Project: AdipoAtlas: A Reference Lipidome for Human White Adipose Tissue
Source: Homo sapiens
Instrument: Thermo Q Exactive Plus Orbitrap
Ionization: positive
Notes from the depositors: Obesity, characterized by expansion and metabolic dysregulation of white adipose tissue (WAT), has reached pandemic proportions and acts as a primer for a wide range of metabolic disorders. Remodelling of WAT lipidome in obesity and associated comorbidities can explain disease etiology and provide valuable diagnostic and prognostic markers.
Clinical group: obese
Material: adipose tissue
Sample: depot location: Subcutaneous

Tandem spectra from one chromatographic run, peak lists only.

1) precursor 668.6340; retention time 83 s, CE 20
Ion m/z, Int. [%]
227.2005, 100.00
89.0602, 50.20
255.2321, 49.76
133.0858, 49.32
59.0501, 43.65
87.0447, 35.84
199.1323, 29.76
177.1114, 25.12
115.0758, 24.78
369.2988, 23.71
241.2323, 23.10
265.3211, 19.95
76.8915, 18.59

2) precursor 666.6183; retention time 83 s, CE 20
Ion m/z, Int. [%]
59.0501, 100.00
117.0911, 70.65
89.0601, 45.48
227.2001, 31.93
175.1329, 26.76
554.3381, 23.35
610.3975, 22.34
133.0861, 20.46
87.0447, 19.23
233.1749, 14.89
553.3342, 14.42
174.9157, 13.21
150.9723, 12.35
255.2298, 12.31

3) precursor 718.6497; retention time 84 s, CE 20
Ion m/z, Int. [%]
89.0603, 100.00
133.0860, 87.06
227.2005, 54.74
59.0500, 48.58
117.0915, 40.94
255.2307, 33.76
87.0448, 32.28
177.1118, 30.62
115.0757, 25.66
199.1683, 19.70
266.3282, 16.70
149.1743, 16.31
239.1505, 16.14
218.7890, 15.31

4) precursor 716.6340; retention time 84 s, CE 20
Ion m/z, Int. [%]
101.0603, 100.00
227.2013, 71.29
59.0501, 53.27
117.0912, 44.43
89.0604, 37.33
133.0862, 33.84
177.1126, 23.89
233.1752, 19.63
435.1039, 16.38
192.9842, 14.64
86.8708, 12.18

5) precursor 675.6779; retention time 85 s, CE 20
Ion m/z, Int. [%]
227.2005, 100.00
89.0603, 41.26
133.0860, 38.84
59.0501, 21.95
117.0913, 17.70
177.1123, 12.83
175.1329, 9.84
228.2043, 7.71
87.0446, 7.36
57.0344, 5.67
239.1474, 4.66
131.0703, 4.45
115.0754, 4.32
233.1741, 3.96

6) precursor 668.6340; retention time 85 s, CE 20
Ion m/z, Int. [%]
227.2006, 100.00
133.0860, 73.24
59.0499, 51.37
255.2312, 40.38
89.0603, 39.82
199.1345, 32.23
369.3021, 29.93
117.0914, 25.61
215.1270, 21.41
395.3169, 21.41
476.5246, 19.41
73.0290, 19.38
203.9622, 19.09
228.2031, 17.30

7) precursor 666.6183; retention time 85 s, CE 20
Ion m/z, Int. [%]
59.0500, 100.00
117.0913, 76.03
610.3988, 26.27
175.1334, 24.72
133.0859, 23.95
255.2315, 23.11
554.3374, 23.01
89.0603, 20.62
227.2006, 19.54
553.3417, 18.79
80.9489, 17.44
233.1738, 16.78
57.0344, 14.50
73.0293, 10.89

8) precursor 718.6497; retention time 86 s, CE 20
Ion m/z, Int. [%]
59.0501, 100.00
133.0861, 90.72
255.2317, 82.62
227.2003, 72.22
89.0604, 69.04
117.0912, 56.40
177.1124, 47.83
175.1334, 32.06
87.0446, 27.59
115.0762, 24.46
484.4159, 23.56
141.9738, 23.54
58.0269, 21.06
51.0004, 20.69

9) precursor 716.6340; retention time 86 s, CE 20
Ion m/z, Int. [%]
101.0602, 100.00
59.0500, 59.42
227.2003, 49.51
133.0862, 34.40
117.0915, 29.13
89.0603, 26.20
175.1333, 20.84
177.1120, 17.81
379.4608, 14.15
87.0448, 13.99
123.0905, 12.56
233.1735, 11.90
571.1284, 11.60

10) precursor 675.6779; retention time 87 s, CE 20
Ion m/z, Int. [%]
227.2005, 100.00
133.0860, 39.48
89.0603, 38.16
59.0500, 20.18
177.1123, 14.99
117.0916, 14.97
228.2045, 11.64
287.1494, 5.64
87.0444, 5.47
175.1327, 5.38
115.0759, 5.36
331.1761, 5.00
233.1743, 4.93
155.0706, 4.79

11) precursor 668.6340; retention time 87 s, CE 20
Ion m/z, Int. [%]
227.2004, 100.00
89.0602, 87.50
255.2318, 58.54
59.0501, 57.47
133.0860, 41.09
369.3003, 30.66
177.1132, 28.81
117.0911, 25.85
403.3557, 23.83
241.9660, 23.39
596.9435, 23.23
416.2727, 22.95
172.0613, 22.33

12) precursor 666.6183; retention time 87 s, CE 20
Ion m/z, Int. [%]
59.0500, 100.00
117.0912, 68.12
175.1329, 42.31
89.0604, 28.81
133.0860, 28.78
610.3964, 28.39
227.1996, 25.88
553.3325, 22.40
255.2318, 22.18
554.3396, 21.47
177.1113, 20.15
115.0759, 18.15
233.1763, 14.88
87.0452, 14.75

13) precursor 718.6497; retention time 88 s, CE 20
Ion m/z, Int. [%]
89.0603, 100.00
255.2318, 89.11
133.0858, 71.83
59.0500, 70.41
117.0914, 49.39
227.1999, 48.22
428.3523, 23.78
203.9522, 21.98
177.1116, 21.84
489.7584, 21.77
255.7769, 21.11
112.0682, 21.09
191.2194, 20.18
173.0257, 19.45

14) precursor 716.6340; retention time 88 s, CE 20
Ion m/z, Int. [%]
101.0602, 100.00
59.0501, 62.99
89.0604, 55.96
117.0912, 51.07
133.0860, 41.77
227.2005, 38.21
177.1128, 20.86
477.4715, 17.69
175.1337, 17.49
511.8282, 16.92
691.9163, 16.06
185.1266, 15.70
124.0809, 14.65

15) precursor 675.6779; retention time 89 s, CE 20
Ion m/z, Int. [%]
227.2005, 100.00
133.0859, 36.25
89.0603, 34.50
117.0913, 27.29
59.0500, 25.76
177.1122, 19.75
175.1328, 12.14
87.0449, 10.57
228.2047, 10.46
233.1750, 7.47
115.0752, 6.19
73.0292, 5.38
243.1226, 5.27
375.2006, 4.50

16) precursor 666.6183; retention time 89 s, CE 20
Ion m/z, Int. [%]
59.0500, 100.00
117.0915, 81.98
554.3352, 35.86
233.1745, 31.42
133.0860, 28.64
175.1328, 25.17
227.2012, 25.07
89.0603, 22.47
115.0754, 19.85
610.4000, 18.20
255.2323, 16.64
553.3317, 16.64
377.6725, 12.22
282.8585, 10.66

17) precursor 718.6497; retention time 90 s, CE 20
Ion m/z, Int. [%]
255.2316, 100.00
59.0502, 87.11
89.0604, 75.78
133.0859, 75.00
117.0915, 42.82
227.2008, 38.70
177.1128, 36.72
103.0387, 30.30
175.1339, 27.03
130.8904, 26.54
71.8856, 25.88
69.9953, 25.59
150.8225, 24.35

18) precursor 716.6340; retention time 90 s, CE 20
Ion m/z, Int. [%]
101.0602, 100.00
59.0500, 64.50
117.0913, 64.26
89.0603, 62.70
227.1999, 59.13
133.0862, 24.55
177.1114, 23.67
233.1743, 20.46
175.1328, 19.79
466.0370, 17.21
102.8886, 14.69

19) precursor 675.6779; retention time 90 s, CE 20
Ion m/z, Int. [%]
227.2004, 100.00
59.0500, 62.84
117.0913, 45.61
89.0603, 41.31
133.0861, 38.55
87.0448, 18.87
175.1334, 16.85
177.1124, 16.47
115.0755, 14.31
228.2041, 13.09
57.0344, 10.20
233.1748, 8.25
255.2309, 8.00
156.8166, 6.04

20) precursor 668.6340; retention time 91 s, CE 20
Ion m/z, Int. [%]
59.0501, 100.00
133.0861, 84.38
255.2314, 72.95
87.0445, 69.73
227.1995, 59.18
199.1334, 57.67
89.0604, 56.64
117.0916, 47.24
369.3017, 44.78
563.5010, 41.02
93.8689, 33.50
297.3204, 33.37
289.0201, 31.67
86.9688, 31.13

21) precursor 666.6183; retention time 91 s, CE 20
Ion m/z, Int. [%]
59.0500, 100.00
117.0913, 77.25
175.1331, 45.26
610.3983, 43.53
233.1744, 31.98
554.3378, 31.52
227.2006, 30.30
133.0862, 23.78
553.3387, 22.71
498.2708, 17.81
89.0605, 17.18
57.0345, 14.64
87.0443, 14.51
258.1352, 13.05

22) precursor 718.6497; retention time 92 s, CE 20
Ion m/z, Int. [%]
89.0603, 100.00
133.0860, 99.76
59.0501, 93.46
117.0911, 49.85
255.2304, 42.63
175.1324, 41.14
227.2000, 38.67
327.9358, 33.01
177.1105, 30.71
123.0838, 26.39
334.3388, 26.00

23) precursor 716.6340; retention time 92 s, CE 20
Ion m/z, Int. [%]
101.0604, 100.00
59.0500, 82.37
117.0916, 65.72
133.0860, 58.20
227.2009, 39.11
89.0603, 39.01
233.1752, 30.15
57.0344, 26.61
175.1333, 24.96
177.1129, 21.55
255.2317, 19.31
348.8670, 18.54
131.0866, 17.90
352.1199, 16.76

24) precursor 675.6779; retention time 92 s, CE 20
Ion m/z, Int. [%]
59.0499, 100.00
227.2001, 98.58
117.0912, 96.04
133.0859, 76.61
89.0603, 56.84
175.1331, 52.34
233.1748, 25.63
177.1127, 25.12
57.0344, 20.34
87.0448, 17.30
255.2305, 16.42
115.0757, 15.95
331.7599, 15.19
87.0182, 14.49

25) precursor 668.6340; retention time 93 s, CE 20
Ion m/z, Int. [%]
255.2319, 100.00
133.0863, 90.19
59.0501, 83.06
199.1321, 75.10
89.0601, 73.58
117.0915, 64.89
227.2004, 58.79
175.1324, 49.32
315.3183, 43.60
57.8976, 41.21
91.0610, 40.77

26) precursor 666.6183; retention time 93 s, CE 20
Ion m/z, Int. [%]
59.0500, 100.00
117.0915, 60.99
554.3365, 32.67
610.4008, 28.54
175.1328, 26.86
255.2317, 23.19
89.0604, 22.14
118.0943, 18.79
579.4843, 17.27
115.0755, 16.59
553.3344, 14.43
233.1732, 13.96
283.2641, 13.27
87.0448, 12.99

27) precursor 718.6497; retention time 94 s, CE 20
Ion m/z, Int. [%]
59.0501, 100.00
117.0914, 63.33
133.0862, 48.75
89.0605, 42.14
214.8908, 33.81
233.1741, 32.40
212.8564, 29.69
53.0375, 28.81
337.7848, 26.27
114.9686, 25.34
118.1546, 25.20
216.2581, 25.15

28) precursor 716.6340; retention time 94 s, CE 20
Ion m/z, Int. [%]
101.0601, 100.00
59.0502, 89.26
89.0604, 74.32
117.0914, 64.79
133.0859, 53.96
175.1331, 52.34
227.2002, 50.83
233.1745, 22.57
165.1885, 22.44
115.0755, 22.25
57.0343, 20.12
87.0445, 18.58

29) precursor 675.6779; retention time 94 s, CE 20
Ion m/z, Int. [%]
59.0500, 100.00
117.0912, 76.90
175.1329, 38.50
227.2004, 38.18
89.0605, 31.10
115.0757, 30.00
133.0857, 26.12
233.1746, 19.62
177.1118, 18.33
57.0342, 13.59
87.0445, 11.71
255.2311, 11.47
137.1074, 11.26
79.0534, 10.76

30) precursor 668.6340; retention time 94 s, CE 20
Ion m/z, Int. [%]
59.0498, 100.00
227.2005, 81.54
255.2313, 78.42
117.0906, 72.61
369.2993, 55.57
657.1785, 55.42
89.0606, 54.59
133.0860, 54.59
598.9539, 49.05
199.1322, 47.19
215.1279, 43.97
52.9035, 37.35

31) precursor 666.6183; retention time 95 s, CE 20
Ion m/z, Int. [%]
59.0500, 100.00
117.0912, 71.24
610.3980, 34.57
175.1329, 32.93
554.3380, 22.23
553.3325, 20.29
115.0757, 19.49
89.0604, 16.87
233.1744, 14.37
497.2705, 12.02
228.1784, 11.93
203.9296, 11.27
87.0446, 11.23
218.1318, 11.22

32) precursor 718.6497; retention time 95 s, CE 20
Ion m/z, Int. [%]
59.0500, 100.00
133.0860, 84.86
89.0604, 73.78
117.0910, 64.26
660.7745, 32.74
175.1328, 32.35
596.5053, 32.01
184.0743, 28.74
445.8560, 28.47
115.9140, 25.73
62.0884, 24.49
67.0779, 24.12
58.9843, 23.00

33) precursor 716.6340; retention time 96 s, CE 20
Ion m/z, Int. [%]
101.0603, 100.00
227.2011, 70.31
59.0501, 65.92
133.0861, 54.10
117.0915, 53.66
177.1117, 37.38
89.0605, 34.62
175.1329, 20.40
115.0760, 19.64
435.9981, 16.21
146.0936, 15.59
279.7684, 14.16
190.0526, 13.96
73.0293, 13.46

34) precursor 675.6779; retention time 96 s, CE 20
Ion m/z, Int. [%]
59.0500, 100.00
117.0913, 74.71
175.1330, 47.09
133.0858, 29.69
233.1752, 27.17
115.0757, 24.07
227.2012, 22.66
89.0606, 20.90
101.0966, 18.43
57.0344, 15.80
518.2701, 14.71
87.0447, 13.70
166.1285, 13.29
431.6522, 12.88

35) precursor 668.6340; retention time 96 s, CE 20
Ion m/z, Int. [%]
227.2001, 100.00
59.0501, 98.05
199.1336, 63.77
117.0912, 58.20
133.0862, 53.12
175.1326, 42.63
369.3031, 39.16
512.3284, 39.04
338.3637, 38.13
196.0172, 38.01
310.9195, 37.62
213.2579, 37.35
107.9637, 36.52
139.0950, 35.79

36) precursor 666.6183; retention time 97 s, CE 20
Ion m/z, Int. [%]
59.0500, 100.00
117.0911, 59.62
175.1329, 36.28
115.0760, 19.27
233.1746, 18.79
610.3983, 17.94
553.3324, 14.15
554.3373, 14.11
283.2655, 13.94
89.0603, 13.78
133.0855, 12.98
580.4848, 10.80
87.0447, 10.39
57.0345, 10.31

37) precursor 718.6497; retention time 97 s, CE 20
Ion m/z, Int. [%]
59.0501, 100.00
89.0601, 57.76
133.0863, 55.76
117.0916, 40.26
175.1328, 39.94
337.1433, 34.99
57.0345, 34.84
184.0733, 32.52
525.8742, 29.49
102.0632, 26.68

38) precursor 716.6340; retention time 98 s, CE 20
Ion m/z, Int. [%]
227.2008, 100.00
59.0500, 87.21
101.0602, 82.86
133.0861, 61.47
117.0910, 54.79
89.0603, 44.65
175.1334, 26.90
177.1116, 22.07
146.0936, 19.01
57.0343, 17.85
377.0682, 17.16
87.0449, 15.45
166.9840, 15.34
126.1253, 14.39

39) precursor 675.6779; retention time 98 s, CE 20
Ion m/z, Int. [%]
59.0500, 100.00
117.0914, 77.10
175.1330, 48.36
233.1747, 24.40
89.0603, 23.47
133.0859, 22.35
57.0344, 21.66
115.0759, 15.84
87.0445, 13.89
171.9577, 11.16
89.1183, 10.22

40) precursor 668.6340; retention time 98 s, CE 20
Ion m/z, Int. [%]
227.2002, 100.00
59.0502, 69.73
117.0911, 57.76
199.1323, 57.62
133.0865, 40.33
73.0293, 35.16
413.2555, 34.74
661.6891, 33.54
569.9150, 33.08
89.0604, 31.10
168.2125, 28.39
275.9982, 27.05
61.8877, 25.12

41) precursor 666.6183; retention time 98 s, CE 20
Ion m/z, Int. [%]
59.0500, 100.00
117.0909, 54.30
175.1332, 26.98
233.1750, 19.18
610.3948, 17.60
554.3398, 14.73
255.2312, 14.05
133.0861, 13.75
553.3380, 13.01
89.0607, 9.96
513.5037, 9.40
497.2796, 9.23
225.9802, 9.09
95.9510, 7.84

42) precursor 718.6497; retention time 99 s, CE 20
Ion m/z, Int. [%]
59.0500, 100.00
133.0862, 83.40
117.0911, 80.96
89.0600, 73.88
177.1121, 45.58
101.0602, 42.92
175.1334, 40.50
333.8206, 37.30
87.0447, 36.47
603.9996, 32.06
238.9228, 30.86
598.9253, 30.64
255.8503, 30.40
423.2733, 30.20

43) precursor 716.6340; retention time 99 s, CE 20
Ion m/z, Int. [%]
59.0500, 100.00
101.0601, 94.34
227.1996, 82.52
133.0863, 70.75
117.0914, 66.06
89.0604, 49.22
177.1127, 30.83
233.1752, 24.66
109.0763, 21.25
175.1327, 19.92
306.2486, 15.98
486.2886, 15.84
87.0445, 14.71

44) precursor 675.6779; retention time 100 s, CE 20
Ion m/z, Int. [%]
59.0500, 100.00
117.0912, 79.98
175.1333, 33.98
133.0861, 26.20
233.1738, 18.46
89.0604, 17.87
57.0344, 16.67
115.0757, 13.05
177.1120, 12.37
566.5307, 12.30
87.0446, 11.59
323.1829, 11.26
157.1221, 10.57
442.3849, 9.30

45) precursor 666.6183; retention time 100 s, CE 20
Ion m/z, Int. [%]
59.0501, 100.00
117.0913, 76.37
175.1326, 31.67
610.3994, 26.22
554.3387, 23.58
133.0862, 15.48
89.0606, 15.30
553.3348, 14.62
283.2626, 13.23
231.9641, 12.77
493.0715, 12.66
233.1749, 12.30
103.0392, 11.83
359.3903, 11.51

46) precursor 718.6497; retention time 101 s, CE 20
Ion m/z, Int. [%]
59.0500, 100.00
133.0860, 85.40
89.0603, 74.85
117.0913, 55.18
255.2321, 38.79
633.5790, 27.56
375.7611, 26.71
605.0424, 26.37
115.0761, 25.59
71.9090, 23.49
102.0875, 23.08

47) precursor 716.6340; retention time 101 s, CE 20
Ion m/z, Int. [%]
101.0602, 100.00
59.0500, 85.01
133.0858, 67.48
227.2004, 64.55
89.0602, 64.40
117.0914, 49.88
309.2805, 34.28
177.1126, 33.72
175.1318, 22.40
233.1747, 20.64
275.8852, 16.55
238.2273, 15.12
391.6873, 14.94
537.2196, 14.37

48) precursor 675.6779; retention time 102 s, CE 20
Ion m/z, Int. [%]
59.0501, 100.00
117.0914, 63.92
175.1328, 32.30
233.1752, 26.76
89.0603, 24.90
133.0860, 19.96
57.0343, 15.11
324.1885, 13.45
115.0758, 12.93
108.0857, 12.03
528.3018, 11.47
87.0445, 10.28
227.2002, 9.81
99.0808, 9.34

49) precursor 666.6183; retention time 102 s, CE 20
Ion m/z, Int. [%]
59.0500, 100.00
117.0913, 75.88
175.1328, 38.92
233.1745, 16.46
610.4032, 15.54
283.2635, 14.89
553.3320, 14.45
115.0758, 14.11
554.3401, 14.03
118.0945, 13.45
133.0861, 11.35
57.0344, 10.22
617.0051, 9.63
487.2988, 9.58

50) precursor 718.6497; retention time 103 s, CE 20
Ion m/z, Int. [%]
255.2317, 100.00
117.0913, 87.26
89.0604, 71.73
59.0501, 71.24
133.0862, 67.14
175.1334, 52.39
177.1133, 39.40
87.0448, 35.60
184.0743, 31.20
464.4041, 27.05
57.0343, 26.07
115.0755, 24.46
57.0708, 22.73

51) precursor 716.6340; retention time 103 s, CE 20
Ion m/z, Int. [%]
59.0501, 100.00
101.0602, 84.42
133.0856, 77.29
89.0603, 76.95
117.0912, 68.80
227.2009, 40.16
175.1327, 36.18
177.1121, 32.20
233.1746, 23.33
199.1249, 19.29
122.8488, 16.67
215.9679, 16.58
307.3031, 15.65
53.9272, 15.05

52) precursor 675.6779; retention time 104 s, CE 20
Ion m/z, Int. [%]
59.0501, 100.00
117.0915, 51.86
175.1329, 37.23
233.1749, 21.22
89.0604, 19.95
133.0861, 16.03
115.0756, 14.89
87.0448, 13.57
324.1855, 11.31
472.2380, 11.10
490.2482, 10.94
546.3160, 9.99
433.1845, 9.81
227.2006, 9.67

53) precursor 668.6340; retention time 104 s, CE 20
Ion m/z, Int. [%]
59.0501, 100.00
199.1327, 75.93
117.0912, 62.74
227.2015, 62.21
255.2318, 59.77
256.2344, 58.45
563.4985, 46.14
89.0605, 45.00
133.0861, 43.68
383.3162, 40.80
337.0558, 36.38
53.9770, 30.93

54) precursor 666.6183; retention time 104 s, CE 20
Ion m/z, Int. [%]
59.0501, 100.00
117.0912, 91.46
554.3358, 34.79
233.1750, 26.37
610.4000, 26.10
175.1331, 22.55
89.0602, 22.24
133.0860, 17.57
283.2617, 15.87
553.3379, 15.05
118.0944, 14.88
153.9651, 14.12
255.2305, 13.45
497.2737, 12.88

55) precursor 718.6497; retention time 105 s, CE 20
Ion m/z, Int. [%]
59.0500, 100.00
89.0603, 85.50
133.0858, 78.17
255.2319, 71.73
117.0911, 67.43
177.1121, 54.79
115.0756, 40.48
462.5469, 27.86
660.7673, 26.32
87.0446, 24.66
97.1161, 23.84
292.0143, 22.83
423.8163, 22.72
122.0650, 22.18

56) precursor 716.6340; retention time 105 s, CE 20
Ion m/z, Int. [%]
101.0602, 100.00
133.0860, 95.51
59.0500, 92.82
89.0603, 74.17
227.1999, 40.11
117.0915, 39.53
175.1325, 32.20
309.2773, 28.03
177.1121, 22.41
491.7862, 17.13
632.1763, 15.43
87.0452, 14.73
131.0879, 13.89
202.0325, 13.27

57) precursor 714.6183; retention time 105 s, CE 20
Ion m/z, Int. [%]
59.0500, 100.00
117.0914, 58.89
57.0341, 28.37
133.0859, 26.66
115.0750, 25.78
620.1101, 25.22
295.9690, 24.46
528.6216, 24.28
519.9769, 23.84

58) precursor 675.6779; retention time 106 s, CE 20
Ion m/z, Int. [%]
59.0501, 100.00
117.0914, 70.36
175.1329, 34.57
89.0604, 26.54
133.0862, 23.35
233.1750, 22.92
528.3054, 18.09
323.1865, 16.41
115.0757, 15.72
57.0345, 14.48
472.2420, 12.34
434.1855, 12.30
87.0446, 12.17
124.0807, 11.47

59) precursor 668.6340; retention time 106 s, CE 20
Ion m/z, Int. [%]
255.2314, 100.00
199.1331, 80.96
59.0502, 80.66
256.2352, 57.96
133.0861, 54.30
369.3005, 49.29
227.1994, 45.31
175.1331, 43.12
117.0923, 37.94
115.0760, 36.25
89.0604, 33.94
317.3886, 30.15

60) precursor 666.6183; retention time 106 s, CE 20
Ion m/z, Int. [%]
59.0500, 100.00
117.0913, 62.60
175.1328, 28.25
554.3414, 20.84
553.3371, 15.21
283.2628, 14.48
610.3995, 13.93
89.0603, 12.93
233.1748, 11.58
87.0448, 11.47
57.0344, 10.21
176.1358, 9.97
115.0758, 9.75
255.2330, 9.65

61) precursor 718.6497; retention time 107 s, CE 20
Ion m/z, Int. [%]
59.0500, 100.00
117.0914, 62.60
133.0862, 60.69
255.2329, 60.60
175.1325, 46.24
89.0605, 42.68
233.1744, 30.66
177.1117, 29.10
302.0729, 26.76
221.1359, 25.59
115.0763, 25.17
184.0741, 22.79
322.0505, 21.40
110.1493, 21.29

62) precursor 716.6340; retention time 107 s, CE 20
Ion m/z, Int. [%]
59.0500, 100.00
133.0861, 85.40
89.0602, 83.20
117.0912, 80.71
101.0600, 71.88
177.1124, 37.35
175.1325, 36.57
227.2008, 28.86
309.2782, 27.86
221.1380, 22.03
109.0760, 21.13
87.0447, 18.68
233.1754, 18.54
383.8831, 17.08

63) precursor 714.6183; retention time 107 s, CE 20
Ion m/z, Int. [%]
59.0501, 100.00
89.0607, 37.48
117.0916, 36.04
233.1749, 35.89
414.9547, 34.81
133.0859, 30.71

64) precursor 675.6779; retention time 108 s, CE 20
Ion m/z, Int. [%]
59.0500, 100.00
117.0911, 63.57
175.1326, 33.42
528.3053, 25.88
233.1747, 24.44
89.0604, 21.59
115.0756, 21.24
323.1851, 20.29
133.0861, 17.44
434.1888, 16.58
99.0808, 16.49
57.0344, 14.55
433.1838, 11.39
584.3669, 11.04

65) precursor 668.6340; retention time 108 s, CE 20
Ion m/z, Int. [%]
59.0500, 100.00
255.2313, 88.82
133.0862, 82.47
117.0915, 76.42
175.1334, 59.77
256.2362, 57.76
89.0601, 51.03
87.0447, 49.15
563.5023, 43.97
199.1318, 39.94
115.0753, 34.18

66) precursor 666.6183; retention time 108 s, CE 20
Ion m/z, Int. [%]
59.0501, 100.00
117.0915, 57.96
175.1326, 44.41
610.4033, 24.40
233.1754, 21.84
554.3387, 19.67
255.2323, 14.94
133.0862, 14.37
283.2633, 14.10
553.3351, 13.78
89.0606, 13.28
115.0757, 13.06
395.0158, 8.39
60.0535, 8.01

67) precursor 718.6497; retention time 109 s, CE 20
Ion m/z, Int. [%]
59.0501, 100.00
117.0912, 55.71
175.1328, 38.99
233.1751, 27.93
133.0864, 26.22
255.2323, 25.78
177.1127, 23.13
87.0446, 22.56
418.9539, 20.58
504.7848, 19.15
60.0025, 18.86
338.0664, 18.26
89.0604, 17.79
424.3118, 17.79

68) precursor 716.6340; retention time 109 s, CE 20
Ion m/z, Int. [%]
59.0500, 100.00
101.0603, 87.60
133.0859, 86.91
89.0603, 73.05
117.0913, 51.03
177.1117, 41.63
503.3002, 21.83
175.1331, 21.59
233.1761, 21.42
309.2775, 18.80
87.0449, 15.38
227.2016, 15.30
124.0806, 13.34
73.0290, 12.05

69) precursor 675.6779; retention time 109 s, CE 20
Ion m/z, Int. [%]
59.0500, 100.00
117.0912, 60.99
175.1328, 37.92
323.1852, 23.36
233.1754, 22.13
115.0756, 21.04
324.1885, 20.65
528.3012, 19.85
434.1880, 19.08
490.2533, 18.23
433.1821, 16.41
133.0862, 15.71
57.0344, 15.62
416.1800, 14.53

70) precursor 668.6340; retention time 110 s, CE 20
Ion m/z, Int. [%]
59.0500, 100.00
133.0860, 97.02
255.2314, 94.19
89.0603, 90.53
117.0912, 82.52
199.1327, 79.83
409.3333, 66.55
115.0757, 61.47
369.2957, 59.77
256.2346, 58.20
538.5025, 55.32
177.1140, 41.11
66.9437, 36.55

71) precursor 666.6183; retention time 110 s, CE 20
Ion m/z, Int. [%]
59.0500, 100.00
117.0911, 72.22
175.1332, 38.87
610.3970, 28.83
233.1746, 22.50
554.3405, 22.30
255.2309, 19.69
115.0757, 18.91
89.0603, 16.67
283.2625, 16.46
553.3364, 15.81
133.0862, 11.54
57.0343, 11.46
87.0445, 10.52

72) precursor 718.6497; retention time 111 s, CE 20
Ion m/z, Int. [%]
59.0501, 100.00
117.0912, 53.61
175.1328, 48.58
133.0858, 46.12
115.0758, 34.64
233.1747, 33.30
57.0346, 27.73
177.1110, 24.54
280.1046, 22.62
89.0604, 21.68
101.0598, 20.79
158.1222, 20.04
225.0061, 18.24
246.2073, 17.90

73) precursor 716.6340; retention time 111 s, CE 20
Ion m/z, Int. [%]
89.0603, 100.00
133.0860, 95.51
59.0501, 91.55
101.0601, 86.67
177.1124, 66.46
117.0912, 63.13
309.2794, 29.83
175.1326, 28.88
146.0937, 20.95
233.1750, 19.76
87.0449, 17.49
503.3042, 16.76
102.0679, 14.71
131.0708, 13.79

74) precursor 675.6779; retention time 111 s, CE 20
Ion m/z, Int. [%]
59.0500, 100.00
117.0914, 68.70
175.1331, 32.54
233.1750, 25.29
528.3037, 22.39
323.1854, 20.69
434.1894, 20.25
490.2493, 19.75
267.1230, 18.23
433.1855, 17.79
115.0756, 15.95
268.1251, 15.47
89.0604, 14.20
101.0968, 13.48

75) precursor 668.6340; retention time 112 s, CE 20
Ion m/z, Int. [%]
59.0501, 100.00
133.0857, 58.01
117.0913, 49.83
199.1324, 40.45
255.2331, 34.11
396.2676, 28.69
87.0446, 28.64
153.1032, 27.56
89.0601, 26.76
233.1741, 25.49
570.1110, 24.07
175.1325, 23.44
179.8439, 22.91

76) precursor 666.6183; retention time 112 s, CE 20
Ion m/z, Int. [%]
59.0500, 100.00
117.0912, 83.01
175.1331, 31.69
610.3985, 26.29
554.3369, 18.95
553.3357, 16.00
133.0861, 14.43
497.2708, 13.95
283.2646, 13.89
255.2317, 13.46
89.0603, 9.42
609.3942, 8.47
233.1740, 7.97
176.1358, 7.42

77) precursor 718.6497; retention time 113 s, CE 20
Ion m/z, Int. [%]
59.0501, 100.00
117.0910, 53.17
233.1741, 41.11
89.0604, 35.25
175.1323, 32.13
133.0864, 25.39
115.0758, 22.86
262.1948, 16.00
302.7080, 15.21
183.7941, 14.88
496.3298, 14.64
147.9313, 14.55
109.0604, 14.21

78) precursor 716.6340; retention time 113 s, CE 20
Ion m/z, Int. [%]
133.0860, 100.00
89.0604, 71.44
101.0602, 63.62
59.0500, 62.84
117.0911, 56.20
177.1124, 43.21
175.1328, 32.89
503.3060, 28.78
309.2797, 19.59
233.1758, 18.66
87.0447, 18.23
115.0754, 17.20
175.1149, 13.45
57.0343, 13.06

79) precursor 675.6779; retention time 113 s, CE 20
Ion m/z, Int. [%]
59.0500, 100.00
117.0911, 71.24
323.1847, 34.81
175.1323, 32.08
434.1874, 28.05
472.2424, 24.63
324.1884, 23.66
490.2504, 22.31
233.1749, 21.19
528.3046, 20.09
267.1214, 19.64
433.1852, 19.25
115.0756, 18.24
87.0447, 15.09

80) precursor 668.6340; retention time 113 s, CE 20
Ion m/z, Int. [%]
59.0500, 100.00
87.0448, 51.22
199.1330, 51.17
233.1749, 34.96
133.0860, 31.62
117.0911, 30.76
563.4998, 28.96
89.0601, 27.78
387.7814, 26.00
175.1322, 25.12
507.1968, 24.67
419.7523, 24.24
71.0899, 24.06
64.9267, 23.23

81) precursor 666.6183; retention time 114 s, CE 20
Ion m/z, Int. [%]
59.0500, 100.00
117.0912, 71.63
175.1326, 38.31
610.4008, 16.65
115.0755, 14.66
554.3322, 14.62
57.0344, 14.54
233.1749, 14.39
87.0447, 13.72
89.0604, 13.42
133.0859, 13.05
118.0947, 11.05
553.3365, 10.85
609.3972, 10.74

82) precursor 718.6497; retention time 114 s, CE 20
Ion m/z, Int. [%]
59.0500, 100.00
117.0913, 55.66
133.0862, 38.92
175.1333, 25.83
233.1743, 24.19
87.0447, 21.22
89.0604, 18.35
99.0808, 17.90
243.2965, 17.47
337.9530, 17.09
184.0731, 15.21
115.0760, 15.15
213.2207, 14.92
57.0344, 14.76

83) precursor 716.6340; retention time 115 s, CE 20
Ion m/z, Int. [%]
133.0859, 100.00
89.0603, 84.28
59.0500, 66.36
177.1122, 58.06
101.0602, 54.30
117.0913, 47.39
309.2781, 19.47
175.1332, 18.48
503.3104, 16.36
115.0755, 14.28
233.1740, 14.06
87.0447, 11.13
221.1391, 10.61
57.0345, 8.73

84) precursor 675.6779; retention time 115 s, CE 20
Ion m/z, Int. [%]
59.0500, 100.00
117.0913, 66.80
175.1332, 37.57
323.1850, 34.79
528.3044, 32.62
233.1758, 32.40
434.1868, 30.20
324.1898, 27.44
490.2513, 25.12
472.2414, 22.03
115.0756, 18.81
267.1226, 18.15
57.0344, 16.53
433.1861, 16.36

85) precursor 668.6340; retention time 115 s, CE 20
Ion m/z, Int. [%]
59.0500, 100.00
117.0909, 54.00
199.1331, 30.13
89.0600, 29.00
369.2989, 28.59
87.0446, 28.32
645.0142, 25.73
115.0755, 23.95
73.0420, 23.33
258.1938, 21.34

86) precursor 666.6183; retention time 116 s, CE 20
Ion m/z, Int. [%]
59.0500, 100.00
117.0912, 50.98
175.1328, 34.11
610.3979, 19.75
554.3382, 18.91
553.3340, 17.44
133.0859, 16.09
115.0757, 13.23
233.1746, 13.07
87.0446, 9.89
283.2614, 7.71
73.0294, 7.30
89.0604, 6.44
57.0345, 6.37

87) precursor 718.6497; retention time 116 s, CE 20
Ion m/z, Int. [%]
59.0501, 100.00
117.0911, 60.50
133.0859, 30.32
89.0604, 26.71
108.0857, 21.78
175.1335, 21.47
291.2153, 19.37
87.0446, 18.60
115.0755, 17.94
233.1773, 17.18
616.9103, 14.65
366.2397, 14.60
57.0344, 14.59
173.1160, 14.37

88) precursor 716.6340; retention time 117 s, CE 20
Ion m/z, Int. [%]
133.0860, 100.00
89.0603, 85.40
59.0500, 67.97
117.0914, 39.72
177.1118, 37.50
101.0600, 36.45
503.3066, 21.25
309.2789, 18.84
175.1333, 17.54
233.1747, 15.08
115.0759, 13.07
87.0446, 12.76
101.0966, 10.80
575.5010, 8.95

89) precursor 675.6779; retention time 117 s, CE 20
Ion m/z, Int. [%]
59.0500, 100.00
117.0913, 54.39
323.1844, 30.81
528.3038, 29.64
175.1329, 28.32
324.1893, 24.79
490.2507, 21.48
472.2415, 20.32
434.1888, 20.25
233.1752, 19.92
115.0758, 17.58
267.1230, 16.06
57.0344, 15.69
268.1259, 14.70

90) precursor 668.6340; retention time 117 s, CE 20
Ion m/z, Int. [%]
59.0500, 100.00
117.0915, 45.85
89.0601, 30.40
87.0445, 28.30
133.0863, 25.76
519.4228, 25.54
215.1279, 25.00
653.3590, 24.87
195.1388, 23.97
177.1112, 23.67
175.1327, 22.50
531.6761, 21.79
146.9297, 21.66
199.1318, 21.56

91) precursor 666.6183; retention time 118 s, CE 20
Ion m/z, Int. [%]
59.0500, 100.00
117.0914, 45.31
610.3994, 22.89
175.1328, 21.44
553.3310, 19.04
554.3364, 18.88
233.1742, 18.15
609.3948, 9.94
283.2630, 9.30
89.0602, 8.54
289.3262, 8.09
87.0444, 7.79
212.1325, 7.78
115.0755, 7.61
